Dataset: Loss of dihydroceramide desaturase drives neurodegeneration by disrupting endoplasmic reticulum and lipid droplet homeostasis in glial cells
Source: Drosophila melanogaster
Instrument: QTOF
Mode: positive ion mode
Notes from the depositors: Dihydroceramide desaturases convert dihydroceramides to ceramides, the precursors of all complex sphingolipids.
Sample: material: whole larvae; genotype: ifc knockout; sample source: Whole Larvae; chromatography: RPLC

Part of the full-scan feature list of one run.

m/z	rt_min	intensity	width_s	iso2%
482.324	4.24	6.5e3	6	9
339.290	4.25	6.8e3	7	7
599.319	4.26	5.1e3	5	10
581.308	4.26	4.9e3	5	-
498.283	4.28	1.6e3	5	-
356.281	4.28	2.5e3	7	-
371.199	4.29	3.1e3	5	-
113.070	4.29	1.3e3	8	-
524.298	4.30	4.4e3	6	-
508.339	4.30	1.6e3	5	-
942.635	4.32	1.3e3	7	-
412.342	4.32	6.9e3	7	-
480.336	4.33	1.7e3	6	-
397.292	4.34	1.5e3	10	-
373.298	4.35	1.9e3	5	-
417.333	4.35	1.6e3	8	-
395.275	4.36	5.3e3	7	-
355.284	4.36	2.4e3	8	-
390.322	4.36	2.3e3	9	-
411.251	4.37	1.7e3	6	-
474.415	4.37	1.9e3	6	-
898.610	4.39	2.3e3	7	27
148.061	4.39	2.2e3	7	-
458.323	4.39	1.9e3	8	-
443.347	4.40	1.6e3	7	-
471.380	4.41	3.3e3	5	-
457.364	4.41	2.6e3	6	-
789.523	4.41	1.3e3	4	-
428.312	4.42	5.2e3	6	8
413.348	4.42	3.7e3	7	-
854.583	4.47	5.2e3	7	16
395.265	4.47	1.4e3	4	-
362.281	4.47	1.2e3	7	-
436.310	4.47	2.1e3	7	-
591.284	4.48	3.9e3	5	15
569.302	4.49	7.8e3	6	-
355.242	4.52	3.8e3	140	-
239.967	4.52	2.2e3	102	-
131.962	4.52	1.4e3	26	-
90.935	4.55	1.4e3	12	-
284.331	4.56	3.5e3	7	-
358.259	4.56	1.5e3	7	-
392.280	4.57	2.6e3	6	-
326.378	4.57	8.3e3	6	-
68.981	4.57	1.2e3	3	-
223.064	4.58	4.3e3	5	12
427.067	4.58	2.3e3	5	-
371.101	4.58	1.7e3	6	-
281.052	4.58	1.2e3	6	-
389.112	4.59	6.2e3	6	23
411.094	4.59	3.2e3	5	26
284.295	4.59	2.5e3	6	-
149.045	4.59	2.2e3	4	-
439.213	4.59	2.1e3	91	-
600.322	4.59	1.9e3	6	-
297.083	4.60	4.0e3	6	-
395.260	4.60	2.0e3	4	-
207.033	4.60	1.9e3	5	-
599.319	4.62	5.5e3	6	-
621.301	4.62	3.2e3	6	-
455.384	4.62	1.9e3	6	-
339.290	4.62	1.5e3	7	-
395.270	4.64	2.5e3	3	-
524.298	4.67	7.3e3	6	7
508.340	4.67	2.9e3	7	-
136.062	4.67	1.2e3	22	-
453.229	4.73	2.3e3	96	-
372.347	4.74	2.5e3	6	-
424.343	4.76	5.0e3	10	-
300.290	4.78	2.3e3	5	-
576.331	4.79	4.1e3	6	-
489.228	4.80	5.7e3	5	9
590.347	4.80	4.5e3	5	16
236.904	4.80	1.4e3	48	-
506.253	4.81	4.7e3	6	-
498.346	4.82	1.3e3	6	-
341.269	4.85	4.8e3	7	-
85.028	4.85	2.3e3	6	-
595.318	4.85	2.1e3	6	-
390.322	4.85	1.8e3	5	-
422.324	4.86	1.4e3	6	-
395.274	4.87	3.7e3	5	-
394.257	4.87	2.7e3	7	-
372.275	4.88	4.1e3	6	-
373.287	4.88	1.2e3	3	-
594.842	4.89	3.1e3	199	-
494.298	4.90	3.3e3	7	-
439.365	4.90	2.6e3	6	-
362.281	4.96	1.3e3	6	-
483.287	4.97	1.3e3	5	-
461.304	4.98	1.8e3	6	-
410.290	4.99	7.3e3	6	-
511.410	4.99	1.7e3	6	-
432.273	5.00	6.3e3	6	7
448.247	5.00	2.7e3	6	-
118.122	5.00	1.5e3	3	-
395.257	5.04	1.7e3	35	-
420.323	5.05	5.5e3	6	-
368.261	5.06	1.7e3	80	-
399.358	5.06	1.4e3	6	-
